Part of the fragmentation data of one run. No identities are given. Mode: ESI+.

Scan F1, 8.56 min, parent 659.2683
| m/z | rel. int. |
|---|---|
| 659.2667 | 100 |
| 495.2594 | 10 |
| 391.1635 | 8 |
| 439.1952 | 6 |
| 495.1564 | 5 |
| 376.3111 | 4 |
| 341.1576 | 4 |
| 119.0828 | 4 |
| 435.8264 | 3 |
| 628.3849 | 3 |
| 419.1855 | 3 |
| 377.3180 | 3 |
| 392.1517 | 3 |
| 551.3125 | 3 |
| 619.0553 | 3 |
| 648.0029 | 3 |
| 467.2915 | 3 |
| 579.8295 | 3 |
| 657.4657 | 3 |
| 521.7305 | 3 |
| 557.2278 | 3 |
| 593.7430 | 3 |

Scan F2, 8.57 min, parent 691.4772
| m/z | rel. int. |
|---|---|
| 691.4737 | 100 |
| 526.8436 | 4 |
| 637.3056 | 4 |
| 540.0729 | 3 |
| 638.7245 | 3 |
| 147.1107 | 3 |
| 260.1519 | 3 |
| 308.2108 | 3 |
| 586.5101 | 3 |
| 280.8788 | 3 |
| 527.3005 | 3 |
| 623.0032 | 3 |
| 681.2538 | 3 |
| 507.8721 | 3 |
| 532.2341 | 3 |
| 395.2042 | 3 |
| 406.3120 | 3 |
| 466.1563 | 3 |
| 653.3589 | 3 |
| 206.9246 | 3 |
| 352.2600 | 3 |
| 362.7626 | 3 |

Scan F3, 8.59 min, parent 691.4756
| m/z | rel. int. |
|---|---|
| 691.4750 | 100 |
| 239.0364 | 7 |
| 628.5295 | 5 |
| 611.2019 | 5 |
| 453.7654 | 4 |
| 308.1584 | 4 |
| 122.0101 | 4 |
| 581.2363 | 4 |
| 660.7972 | 4 |
| 485.4130 | 4 |
| 531.9862 | 4 |
| 174.0660 | 4 |
| 290.9236 | 4 |
| 303.2415 | 4 |
| 430.1280 | 4 |
| 492.4321 | 4 |
| 687.8984 | 4 |
| 376.3019 | 4 |
| 578.6895 | 4 |
| 418.0457 | 4 |
| 554.7360 | 4 |
| 634.5765 | 4 |

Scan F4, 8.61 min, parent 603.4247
| m/z | rel. int. |
|---|---|
| 603.4253 | 100 |
| 396.6655 | 6 |
| 381.2871 | 5 |
| 574.3600 | 5 |
| 601.4886 | 5 |
| 419.1859 | 5 |
| 286.2995 | 4 |
| 288.3156 | 4 |
| 426.2937 | 4 |
| 320.2870 | 4 |
| 513.3679 | 4 |
| 549.6756 | 4 |
| 289.1407 | 4 |
| 488.0739 | 4 |
| 537.8828 | 4 |
| 556.7018 | 4 |
| 296.8672 | 4 |
| 447.8368 | 4 |
| 601.3276 | 3 |

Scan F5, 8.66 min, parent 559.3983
| m/z | rel. int. |
|---|---|
| 559.3987 | 100 |
| 438.1938 | 4 |
| 147.1082 | 4 |
| 221.1257 | 4 |
| 536.3146 | 4 |
| 323.7549 | 3 |
| 547.0051 | 3 |
| 307.2019 | 3 |
| 125.0961 | 3 |
| 428.7463 | 3 |
| 508.3925 | 3 |
| 529.2446 | 3 |
| 549.2837 | 3 |
| 213.1024 | 3 |
| 437.1920 | 3 |
| 459.0213 | 3 |
| 551.3499 | 3 |
| 528.4620 | 3 |
| 272.1781 | 3 |
| 276.1391 | 3 |
| 420.8500 | 3 |
| 177.0997 | 3 |

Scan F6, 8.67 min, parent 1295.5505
| m/z | rel. int. |
|---|---|
| 659.2657 | 100 |
| 660.2684 | 37 |
| 1295.5676 | 14 |
| 975.9379 | 14 |
| 977.3915 | 13 |
| 977.9250 | 13 |
| 661.2758 | 12 |
| 663.4410 | 12 |
| 659.7856 | 12 |
| 531.1923 | 11 |
| 509.4656 | 10 |
| 645.0173 | 10 |
| 409.3063 | 10 |
| 286.3016 | 9 |
| 1065.9596 | 9 |
| 978.3905 | 8 |
| 408.3083 | 8 |
| 977.8817 | 8 |
| 250.1667 | 8 |
| 638.2691 | 7 |
| 662.0103 | 7 |
| 638.1060 | 7 |

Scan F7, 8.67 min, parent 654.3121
| m/z | rel. int. |
|---|---|
| 637.2805 | 100 |
| 638.2903 | 67 |
| 525.1650 | 57 |
| 581.2254 | 43 |
| 337.0181 | 39 |
| 393.0728 | 37 |
| 338.0108 | 24 |
| 531.1052 | 18 |
| 583.2473 | 17 |
| 283.8418 | 15 |
| 285.0502 | 15 |
| 391.1613 | 15 |
| 478.7664 | 14 |
| 498.7057 | 14 |
| 133.0981 | 14 |
| 239.0352 | 14 |
| 392.0216 | 13 |
| 228.0061 | 12 |
| 267.1808 | 12 |
| 335.8663 | 12 |
| 361.1269 | 12 |
| 203.1769 | 12 |

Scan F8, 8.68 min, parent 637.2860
| m/z | rel. int. |
|---|---|
| 637.2852 | 100 |
| 337.0141 | 99 |
| 393.0748 | 67 |
| 581.2250 | 67 |
| 525.1638 | 37 |
| 582.2277 | 22 |
| 469.1032 | 21 |
| 239.0394 | 18 |
| 338.0178 | 16 |
| 147.1118 | 15 |
| 526.1639 | 14 |
| 394.0753 | 10 |
| 470.1151 | 6 |
| 163.0113 | 5 |
| 260.9851 | 5 |
| 583.2186 | 4 |
| 151.0110 | 4 |
| 395.0854 | 4 |
| 240.0429 | 4 |
| 133.0957 | 3 |
| 227.0405 | 3 |
| 295.0993 | 3 |

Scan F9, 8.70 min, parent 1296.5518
| m/z | rel. int. |
|---|---|
| 659.2689 | 100 |
| 660.2690 | 41 |
| 1296.5448 | 15 |
| 661.2748 | 12 |
| 977.4082 | 10 |
| 978.4240 | 7 |
| 977.9107 | 6 |
| 637.2864 | 5 |
| 664.4308 | 3 |
| 639.3033 | 3 |
| 638.2911 | 3 |
| 660.3904 | 2 |
| 978.9017 | 2 |
| 662.2675 | 2 |
| 651.1987 | 2 |
| 663.4859 | 2 |

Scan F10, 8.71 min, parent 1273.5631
| m/z | rel. int. |
|---|---|
| 637.2869 | 100 |
| 581.2244 | 63 |
| 638.2877 | 52 |
| 1273.5735 | 25 |
| 582.2274 | 19 |
| 639.2958 | 9 |
| 659.2597 | 7 |
| 96.0342 | 5 |
| 342.2355 | 5 |
| 573.1110 | 5 |
| 393.0932 | 5 |
| 612.9400 | 5 |
| 638.4579 | 4 |
| 446.9864 | 4 |
| 655.2375 | 4 |
| 583.2189 | 4 |
| 638.1763 | 4 |
| 239.0426 | 4 |
| 606.7571 | 4 |
| 640.3146 | 4 |
| 300.1476 | 4 |
| 437.1903 | 4 |

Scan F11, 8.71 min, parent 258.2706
| m/z | rel. int. |
|---|---|
| 258.2691 | 100 |
| 144.0598 | 13 |
| 175.0580 | 13 |
| 256.2487 | 8 |
| 104.9036 | 8 |
| 94.9781 | 8 |
| 234.9294 | 7 |
| 60.9636 | 7 |
| 197.9177 | 7 |
| 240.2631 | 7 |
| 173.0356 | 7 |
| 252.9667 | 6 |
| 203.0067 | 6 |
| 191.2274 | 6 |
| 200.0655 | 6 |
| 190.9770 | 6 |
| 233.0069 | 5 |

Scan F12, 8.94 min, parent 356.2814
| m/z | rel. int. |
|---|---|
| 356.2810 | 100 |
| 354.2964 | 11 |
| 331.1991 | 8 |
| 354.3699 | 7 |
| 288.0959 | 6 |
| 312.2878 | 6 |
| 331.2306 | 6 |
| 147.0720 | 6 |
| 304.3377 | 6 |
| 336.2932 | 6 |
| 100.0722 | 6 |
| 207.8475 | 5 |
| 288.7652 | 5 |
| 313.7068 | 5 |
| 354.2265 | 5 |
| 301.2796 | 5 |
| 340.4081 | 5 |
| 169.1955 | 5 |
| 182.0621 | 5 |
| 280.2687 | 5 |
| 334.2088 | 5 |
| 158.9585 | 4 |

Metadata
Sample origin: Pseudomonas aeruginosa and Staphylococcus aureus
Acquired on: maXis
Preparation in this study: Ethyl acetate extraction of cultures; LC-MS on a maXis qTOF instrument.
Genotype: agrC mutant (S. aureus)
Extract: ethyl acetate
Treatment: co-culture
Study: Extractions of P. aeruginosa CF and S. aureus JE2 interactions
